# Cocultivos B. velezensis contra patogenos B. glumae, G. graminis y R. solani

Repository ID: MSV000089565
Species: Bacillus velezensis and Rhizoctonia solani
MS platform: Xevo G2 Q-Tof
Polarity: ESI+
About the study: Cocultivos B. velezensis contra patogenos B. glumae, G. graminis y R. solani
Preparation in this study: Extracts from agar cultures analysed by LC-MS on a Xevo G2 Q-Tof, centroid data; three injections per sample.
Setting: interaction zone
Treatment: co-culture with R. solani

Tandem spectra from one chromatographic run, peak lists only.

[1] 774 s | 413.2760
MZ:
326.9722; 116.0550; 88.0235; 190.0513; 371.1587; 121.1053; 327.9698; 204.0988; 150.0537; 149.1350; 130.0904; 123.0238; 191.9940; 228.1810; 192.9836; 199.1191; 401.0240; 170.9738
int:
100; 64; 25; 14; 10; 9; 9; 7; 7; 6; 6; 5; 5; 5; 5; 5; 5; 5

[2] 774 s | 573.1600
MZ:
573.1581; 390.0826; 305.9882; 247.1572; 292.9869; 388.1055; 383.7649; 334.0227; 113.0269; 348.0350; 463.2100; 314.2143; 474.1468; 485.3025; 540.3517; 107.0858; 391.0926; 491.2861
int:
100; 35; 6; 5; 4; 4; 3; 3; 3; 2; 2; 2; 2; 2; 2; 2; 2; 2

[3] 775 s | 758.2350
MZ:
281.0578; 341.0254; 147.0701; 221.0903; 326.9737; 149.0497; 282.0587; 207.0379; 267.0069; 342.0265; 355.0773; 415.0453; 283.0551; 73.0499; 324.9942; 265.0260; 343.0232; 222.0906
int:
100; 53; 35; 31; 26; 23; 21; 15; 12; 12; 8; 8; 7; 7; 6; 5; 5; 4

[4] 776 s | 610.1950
MZ:
267.0058; 281.0582; 221.0907; 355.0781; 268.9908; 147.0703; 400.9933; 73.0501; 149.0499; 268.0072; 326.9722; 282.0587; 265.0261; 356.0780; 222.0915; 401.9944; 285.0153; 283.0543
int:
100; 66; 57; 38; 36; 34; 30; 24; 19; 18; 16; 13; 11; 11; 9; 9; 8; 7

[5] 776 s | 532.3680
MZ:
532.3659; 319.1284; 432.1293; 331.1296; 448.1676; 365.1209; 376.0672; 321.1269; 320.1289; 304.1228; 170.0053; 305.9823; 210.0208; 224.0536; 292.9812; 433.1314; 293.9893; 332.1330
int:
100; 57; 46; 40; 30; 19; 17; 14; 12; 9; 9; 6; 6; 6; 6; 6; 5; 5

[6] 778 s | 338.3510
MZ:
83.0891; 93.0735; 97.1049; 95.0888; 81.0734; 69.0732; 107.0893; 79.0573; 121.1045; 97.0680; 111.0833; 135.1215; 91.0567; 109.1042; 100.0792; 67.0563; 114.0959; 77.0420
int:
100; 91; 85; 83; 67; 59; 58; 50; 50; 45; 38; 35; 30; 29; 28; 22; 20; 19

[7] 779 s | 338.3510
MZ:
83.0889; 93.0730; 95.0887; 97.1044; 81.0731; 107.0891; 69.0736; 79.0572; 97.0682; 121.1050; 109.1053; 135.1209; 100.0796; 91.0574; 111.0845; 77.0419; 67.0577; 86.0633
int:
100; 87; 83; 83; 70; 58; 56; 55; 47; 45; 31; 30; 28; 28; 24; 21; 17; 17

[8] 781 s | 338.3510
MZ:
83.0890; 93.0734; 95.0886; 97.1044; 81.0733; 107.0891; 69.0732; 79.0577; 97.0681; 121.1050; 109.1048; 135.1208; 111.0837; 91.0574; 100.0791; 67.0579; 77.0416; 114.0954
int:
100; 98; 83; 79; 75; 60; 57; 51; 46; 39; 36; 31; 31; 29; 28; 22; 20; 18

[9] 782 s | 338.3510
MZ:
83.0890; 93.0735; 97.1048; 95.0890; 81.0735; 69.0732; 107.0889; 79.0572; 97.0683; 121.1052; 135.1208; 91.0569; 109.1043; 100.0788; 111.0842; 67.0575; 77.0423; 114.0959
int:
100; 93; 90; 88; 77; 60; 55; 55; 47; 42; 35; 33; 31; 30; 29; 20; 20; 18

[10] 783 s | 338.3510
MZ:
97.1042; 93.0732; 83.0891; 95.0891; 107.0895; 69.0733; 81.0730; 97.0688; 121.1042; 79.0584; 135.1221; 100.0788; 91.0577; 109.1041; 77.0426; 111.0850; 86.0641; 83.0518
int:
100; 98; 91; 88; 73; 69; 68; 53; 52; 49; 41; 38; 36; 33; 27; 25; 21; 20

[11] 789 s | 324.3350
MZ:
324.3335; 86.0999; 156.1422; 250.9858; 267.0237
int:
100; 53; 3; 3; 2

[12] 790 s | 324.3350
MZ:
324.3329; 86.0998; 87.1034; 156.1430
int:
100; 52; 3; 3

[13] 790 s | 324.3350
MZ:
324.3330; 86.0999; 250.9863; 142.1265; 156.1430; 87.1032
int:
100; 46; 4; 3; 3; 2

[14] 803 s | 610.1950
MZ:
267.0056; 281.0572; 221.0901; 355.0771; 268.9898; 147.0698; 400.9927; 73.0502; 149.0494; 268.0053; 326.9735; 356.0777; 282.0577; 265.0254; 401.9935; 222.0909; 285.0155; 283.0551
int:
100; 69; 55; 38; 33; 30; 29; 21; 19; 17; 15; 12; 12; 10; 9; 9; 7; 6

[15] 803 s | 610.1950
MZ:
267.0056; 281.0574; 221.0898; 355.0776; 268.9893; 147.0693; 400.9913; 73.0504; 149.0500; 268.0058; 326.9717; 282.0568; 356.0779; 265.0251; 222.0904; 401.9932; 285.0162; 207.0370
int:
100; 69; 58; 45; 35; 33; 33; 26; 23; 19; 17; 13; 11; 11; 10; 9; 7; 6

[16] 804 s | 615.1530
MZ:
615.1505; 269.0029; 270.0082; 149.0460; 284.0587; 151.0485; 147.0668; 221.0865; 357.0727; 283.0538; 149.0645
int:
100; 1; 1; 1; 1; 1; 1; 1; 1; 1; 1

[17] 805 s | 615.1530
MZ:
615.1514; 269.0035; 283.0489; 330.9703; 73.0505; 270.9734; 358.0833; 149.0482
int:
100; 1; 1; 1; 1; 1; 1; 1

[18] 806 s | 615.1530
MZ:
615.1505; 151.0431; 269.9987; 149.0453; 73.0486; 147.0665; 268.0141; 282.0678; 270.9911; 328.9789; 283.0537; 240.9615; 440.2479; 209.0361; 222.0893
int:
100; 1; 1; 1; 1; 1; 1; 1; 1; 1; 1; 1; 1; 1; 1

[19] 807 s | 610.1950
MZ:
267.0056; 281.0576; 221.0894; 355.0772; 147.0696; 268.9880; 400.9935; 73.0497; 149.0491; 268.0047; 265.0259; 282.0585; 356.0783; 326.9742; 401.9908; 222.0902; 357.0767; 285.0157
int:
100; 60; 54; 40; 35; 31; 26; 25; 21; 15; 15; 14; 14; 13; 10; 9; 7; 6

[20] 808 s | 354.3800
MZ:
354.3802; 186.1906; 88.0786; 102.0938; 73.0480; 168.1731; 187.1944; 267.0047; 166.9926; 116.1110; 108.0774
int:
100; 90; 30; 11; 6; 5; 5; 5; 4; 4; 4

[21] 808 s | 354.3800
MZ:
354.3799; 186.1905; 88.0793; 102.0957; 187.1949; 130.1260; 116.1116; 85.1066; 256.2732; 95.0882; 74.0632; 268.9824
int:
100; 87; 21; 16; 10; 6; 5; 5; 4; 4; 4; 3

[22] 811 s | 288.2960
MZ:
88.0791; 106.0900; 288.2988; 70.0712; 107.0948; 102.0895; 179.0079; 267.0024; 250.9688; 89.0829; 205.0230; 123.9098; 210.9886; 55.0590; 149.0884; 85.1079; 86.0596; 121.0812
int:
100; 81; 60; 33; 13; 12; 12; 11; 10; 9; 9; 8; 7; 7; 7; 7; 5; 5

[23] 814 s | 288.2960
MZ:
88.0789; 106.0891; 288.2947; 70.0703; 225.0185; 270.2879; 102.0970; 248.9893; 57.0723; 71.0871; 226.2531; 205.0172; 226.2645; 250.9742; 70.0645; 259.1509; 107.0939; 270.2734
int:
100; 99; 68; 35; 15; 13; 11; 11; 9; 9; 7; 7; 7; 7; 6; 6; 6; 6

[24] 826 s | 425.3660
MZ:
425.3660; 133.0568; 149.0506; 95.0903; 185.1570; 165.1004; 167.0001; 251.1719; 91.0620; 121.1047; 175.0759; 122.1070; 69.0469; 79.0582; 97.0321; 109.0996; 161.1423; 271.1562
int:
100; 26; 23; 22; 18; 11; 11; 8; 8; 8; 8; 7; 7; 6; 6; 6; 6; 6

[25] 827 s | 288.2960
MZ:
106.0895; 88.0795; 288.2947; 102.0947; 270.2957; 72.0900; 70.0683; 136.0927; 191.2453; 192.9931; 69.0556; 226.2662; 108.0942; 68.0536; 158.9824; 206.0548
int:
100; 98; 42; 18; 17; 13; 13; 12; 8; 5; 5; 4; 4; 4; 4; 4

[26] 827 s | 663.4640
MZ:
495.2756; 439.2115; 383.1474; 327.0846; 496.2787; 440.2144; 384.1521; 551.3400; 328.0887
int:
100; 90; 61; 35; 32; 21; 11; 11; 5

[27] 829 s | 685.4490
MZ:
685.4467; 484.2865; 496.2975; 583.4930; 442.2427; 172.0118; 320.1324; 434.7852; 297.1071; 399.3436; 583.4503; 147.0639; 314.2889; 337.3371; 234.0762; 495.2626; 499.5548; 317.2344
int:
100; 4; 2; 2; 1; 1; 1; 1; 1; 1; 1; 1; 1; 1; 1; 1; 1; 1

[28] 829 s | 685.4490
MZ:
685.4486; 583.4619; 530.2782; 387.2355; 484.2935; 317.1525; 495.4084; 511.3979; 497.3077; 539.3576; 303.0612; 609.4346; 341.1128; 424.3324; 644.4750; 234.1067; 461.3395; 496.3080
int:
100; 5; 2; 1; 1; 1; 1; 1; 1; 1; 1; 1; 1; 1; 1; 1; 1; 1

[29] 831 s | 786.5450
MZ:
124.0909; 495.2756; 439.2115; 551.3400; 496.2792; 383.1484; 552.3418; 440.2160; 607.4045; 125.0931
int:
100; 93; 48; 32; 29; 16; 11; 11; 8; 5

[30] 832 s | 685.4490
MZ:
685.4492; 569.4448; 484.2832; 496.2881; 399.2616; 339.0876; 475.4991; 528.2770; 262.1435
int:
100; 1; 1; 1; 1; 1; 1; 1; 1

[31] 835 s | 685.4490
MZ:
685.4494; 237.1573; 496.2948; 617.3155; 132.1124; 530.2799; 642.3976; 540.4485; 557.8696; 531.2907; 618.3315; 672.4066; 392.2202; 172.0126; 83.0502; 149.0515; 607.4101; 89.0650
int:
100; 2; 2; 1; 1; 1; 1; 1; 1; 1; 1; 1; 1; 1; 1; 1; 1; 1

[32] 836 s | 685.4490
MZ:
685.4480; 496.3042; 238.1317; 193.1976; 239.0876; 580.8959; 149.1432; 608.4341; 125.1000; 453.8467; 145.1049; 499.1441; 207.0703; 234.1448; 466.2552; 483.1396; 539.4678; 350.2107
int:
100; 2; 1; 1; 1; 1; 1; 1; 1; 1; 1; 1; 1; 1; 1; 1; 1; 1

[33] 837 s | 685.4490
MZ:
685.4466; 496.2870; 347.2824; 516.0953; 222.1591; 632.2614; 585.4692; 191.0031; 309.2859; 159.1195; 212.0869; 133.1111; 221.1685; 540.4565; 282.2737; 497.2805; 531.2967; 585.3451
int:
100; 3; 2; 2; 1; 1; 1; 1; 1; 1; 1; 1; 1; 1; 1; 1; 1; 1

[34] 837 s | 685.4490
MZ:
685.4478; 199.0527; 484.2907; 495.2948; 667.4426; 196.8997; 221.1586; 279.1107; 172.1168; 201.0663; 346.1494; 496.2953; 387.2133; 668.6631; 518.1638; 300.7945; 564.6852; 158.0983
int:
100; 3; 2; 2; 2; 2; 2; 1; 1; 1; 1; 1; 1; 1; 1; 1; 1; 1

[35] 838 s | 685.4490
MZ:
685.4501; 496.2953; 468.3715; 196.2524; 475.2279; 484.2970; 670.3792; 101.0248; 559.2970; 435.2170; 571.3014; 264.2749; 377.2359; 435.9348; 185.1385; 147.1005; 532.3038; 504.7728
int:
100; 4; 3; 2; 2; 2; 1; 1; 1; 1; 1; 1; 1; 1; 1; 1; 1; 1

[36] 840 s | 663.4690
MZ:
495.2763; 439.2119; 383.1483; 327.0852; 496.2792; 440.2154; 551.3392; 384.1530; 328.0887
int:
100; 82; 51; 29; 27; 17; 10; 7; 5

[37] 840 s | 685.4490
MZ:
685.4511; 654.3866; 497.3807; 541.3863; 530.2961; 451.7068; 530.2684; 195.1221; 485.2796; 496.2971; 394.7816; 673.0698; 537.5797; 489.3149; 503.3954; 642.9943; 531.3210; 107.0905
int:
100; 2; 2; 1; 1; 1; 1; 1; 1; 1; 1; 1; 1; 1; 1; 1; 1; 1

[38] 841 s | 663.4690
MZ:
495.2765; 439.2134; 383.1489; 327.0862; 496.2781; 440.2165; 384.1505; 551.3365
int:
100; 73; 42; 28; 23; 16; 9; 9

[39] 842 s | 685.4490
MZ:
685.4506; 497.3030; 109.1056; 173.1315; 495.2733; 620.4112; 224.1125; 225.0374; 106.0772; 667.4644; 429.2801; 531.2604; 115.0889; 611.4083; 491.8627; 635.8380; 513.4187; 105.0731
int:
100; 6; 5; 4; 4; 4; 4; 4; 3; 3; 3; 3; 2; 2; 2; 2; 2; 2

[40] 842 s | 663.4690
MZ:
495.2753; 439.2125; 383.1483; 496.2782; 327.0854; 440.2168; 551.3444; 384.1483; 328.0867
int:
100; 77; 45; 24; 23; 22; 9; 6; 4

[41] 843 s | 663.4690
MZ:
495.2748; 439.2110; 383.1471; 327.0837; 496.2777; 440.2144; 551.3371; 384.1530; 328.0901
int:
100; 88; 54; 27; 24; 21; 12; 10; 8

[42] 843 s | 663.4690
MZ:
495.2741; 439.2099; 383.1467; 327.0829; 496.2831; 440.2178; 551.3489; 384.1507; 328.0904; 552.3391; 663.4682
int:
100; 92; 45; 32; 27; 13; 11; 9; 5; 5; 4

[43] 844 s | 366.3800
MZ:
284.3002; 285.3071; 88.0788; 200.2063; 102.0957; 130.1242; 166.9933; 116.1120
int:
100; 18; 12; 8; 6; 5; 5; 4

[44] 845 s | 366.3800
MZ:
284.3030; 102.0947; 200.2066; 88.0817; 116.1105; 285.3041; 166.9881; 165.9856
int:
100; 17; 12; 12; 8; 8; 7; 5

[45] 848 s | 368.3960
MZ:
368.3996; 200.2054; 102.0933; 88.0810; 166.9891; 182.1922; 85.1033; 280.2518; 69.0688; 250.9768; 73.0515; 156.9922; 201.2092
int:
100; 65; 14; 11; 6; 6; 5; 4; 4; 4; 4; 3; 3

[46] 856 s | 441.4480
MZ:
230.2541; 212.2427; 231.2579
int:
100; 14; 12

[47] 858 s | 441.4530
MZ:
230.2538; 231.2570; 212.2420
int:
100; 14; 12

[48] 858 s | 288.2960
MZ:
106.0907; 88.0792; 288.2923; 70.0684; 205.0175; 102.9105; 212.2406; 270.2876; 71.0890; 177.0282; 133.0425; 85.1069; 271.2837
int:
100; 95; 33; 31; 10; 8; 7; 7; 7; 6; 6; 5; 4

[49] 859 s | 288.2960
MZ:
106.0906; 88.0787; 288.2986; 70.0696; 249.0034; 244.2586; 137.0427; 189.1331; 179.0040; 205.0264; 71.0695; 271.2918; 85.1052; 181.0058; 267.0099; 110.1011; 250.9725; 103.0952
int:
100; 83; 73; 36; 12; 12; 9; 8; 8; 7; 7; 6; 5; 5; 4; 4; 4; 4

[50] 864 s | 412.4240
MZ:
230.2537; 212.2441; 231.2583; 227.2065
int:
100; 22; 13; 10

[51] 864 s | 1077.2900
MZ:
1077.2841
int:
100

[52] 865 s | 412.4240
MZ:
230.2540; 212.2439; 231.2569; 227.2057
int:
100; 26; 13; 10

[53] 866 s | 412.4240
MZ:
230.2540; 212.2434; 231.2558; 227.2076; 213.2463
int:
100; 20; 11; 8; 5

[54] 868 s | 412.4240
MZ:
230.2540; 212.2423; 231.2565; 227.2056
int:
100; 24; 12; 11

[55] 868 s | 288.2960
MZ:
88.0803; 106.0888; 288.2969; 70.0688; 248.9941; 148.1145; 85.1048; 71.0676; 194.9601; 104.0511; 70.0831; 249.9916; 244.2892; 97.1099; 220.9702; 125.0804; 272.2939
int:
100; 58; 49; 36; 14; 10; 8; 7; 6; 6; 6; 5; 5; 4; 4; 4; 4

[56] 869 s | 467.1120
MZ:
467.1127; 298.3232; 365.0290; 155.9866; 420.3156; 172.0072; 288.8111; 292.9889; 272.2973; 314.3480; 465.4485; 420.2817; 425.4193; 425.0851; 430.2937; 116.1121; 185.1362; 71.0430
int:
100; 8; 4; 3; 3; 3; 3; 3; 3; 3; 3; 2; 2; 2; 2; 2; 2; 2

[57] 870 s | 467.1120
MZ:
467.1132; 226.0650; 102.0949; 69.0379; 240.2336; 266.1950; 116.1119; 147.1231; 197.0985; 162.9522; 226.9585; 276.0344; 115.0430; 298.3286; 308.2563; 401.2446
int:
100; 12; 9; 8; 7; 7; 6; 6; 6; 6; 6; 6; 6; 6; 6; 6

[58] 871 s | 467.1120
MZ:
467.1122; 284.0525; 231.2564; 308.9958; 200.2439; 169.0052; 226.2629; 156.9966; 159.1136; 83.0865; 230.2522; 240.0938; 385.2053; 201.2385; 212.0427; 298.3183
int:
100; 9; 8; 7; 7; 6; 6; 6; 6; 5; 5; 5; 5; 5; 5; 5

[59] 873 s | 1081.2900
MZ:
1081.2802; 1079.2795
int:
100; 7

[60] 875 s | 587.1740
MZ:
587.1727; 249.1541; 477.6870; 359.2204; 375.2091; 433.2688; 238.0842; 184.0223; 385.1680; 388.1774; 271.2120; 418.1226; 227.0419; 81.0736; 95.0527; 199.0452; 384.2223; 569.5798
int:
100; 12; 10; 4; 4; 4; 3; 3; 3; 3; 3; 3; 3; 2; 2; 2; 2; 2

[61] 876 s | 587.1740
MZ:
587.1750; 426.3799; 388.2041; 387.1858; 375.2129; 432.1414; 434.2794; 268.1299; 340.1077; 585.4897; 477.2251; 371.1657; 373.1698; 196.1413; 323.0979; 91.0568; 247.1508; 248.1318
int:
100; 6; 6; 6; 5; 5; 4; 4; 4; 4; 3; 3; 3; 3; 2; 2; 2; 2

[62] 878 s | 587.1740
MZ:
587.1735; 213.1576; 239.1021; 569.3214; 131.0889; 375.2291; 239.0806; 385.1284; 543.5103; 151.9699; 259.0608; 322.6779; 157.0011; 418.7806; 143.0884; 198.0359; 238.0907; 585.4841
int:
100; 30; 23; 19; 17; 17; 14; 12; 12; 11; 10; 10; 10; 10; 9; 9; 9; 9

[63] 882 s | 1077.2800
MZ:
1077.2849; 994.6130; 908.5617; 1001.5288; 993.6146
int:
100; 1; 1; 1; 1

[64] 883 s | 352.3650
MZ:
352.3656; 86.1001; 156.1439; 87.1034; 142.1274; 84.0870; 140.1122
int:
100; 25; 2; 2; 1; 1; 1

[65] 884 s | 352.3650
MZ:
352.3653; 86.1002; 156.1442; 112.0807; 142.1266; 140.1133
int:
100; 28; 3; 2; 2; 1

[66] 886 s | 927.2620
MZ:
927.2632; 267.0015; 358.0652; 925.7471; 265.0092; 342.0151; 357.0721; 355.0830
int:
100; 1; 1; 1; 1; 1; 1; 1

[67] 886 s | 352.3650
MZ:
352.3654; 86.1006; 142.1289; 156.1446; 170.1567; 87.1037; 112.0772
int:
100; 28; 3; 2; 1; 1; 1

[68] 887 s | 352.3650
MZ:
352.3640; 86.0999; 250.9724; 270.0649; 87.1042; 142.1282; 73.0472; 105.9619; 84.0843; 212.0202; 71.0895; 253.9529; 88.1038; 113.0865; 129.9588; 95.0921; 212.0018; 254.2650
int:
100; 26; 4; 3; 3; 3; 3; 2; 2; 2; 2; 1; 1; 1; 1; 1; 1; 1

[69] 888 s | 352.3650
MZ:
352.3666; 86.1002; 156.1413; 270.0743; 268.3212; 212.0158; 84.0825; 252.9514; 262.0085; 253.0408; 75.0287; 85.0675; 171.9833; 268.2062; 208.0138; 74.0575; 324.3488; 167.9651
int:
100; 30; 5; 3; 3; 3; 2; 2; 2; 2; 2; 2; 2; 2; 2; 1; 1; 1

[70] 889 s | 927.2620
MZ:
927.2640; 925.7236; 342.0266
int:
100; 1; 1

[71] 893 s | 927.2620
MZ:
927.2614; 925.7066; 357.0774
int:
100; 1; 1

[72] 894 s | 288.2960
MZ:
106.0907; 88.0785; 288.2958; 270.2855; 70.0700; 84.9537; 178.9711; 89.0865; 84.0932; 88.1054; 201.0095; 248.9947; 106.1183; 130.9931; 125.0816; 141.0730; 127.1304; 149.0885
int:
100; 79; 44; 20; 17; 13; 9; 9; 8; 6; 6; 5; 5; 5; 5; 5; 4; 4

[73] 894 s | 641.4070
MZ:
473.2141; 439.2263; 427.2245; 475.2133; 440.2357; 441.2254; 474.2188; 428.2366; 429.2286; 224.0544; 476.2148; 278.1026; 430.2256; 332.1514; 442.2353; 223.0484; 331.1306
int:
100; 92; 58; 45; 32; 27; 26; 22; 16; 11; 9; 9; 7; 7; 5; 4; 4

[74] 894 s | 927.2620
MZ:
927.2634; 925.7247; 343.0251; 283.0622
int:
100; 1; 1; 1
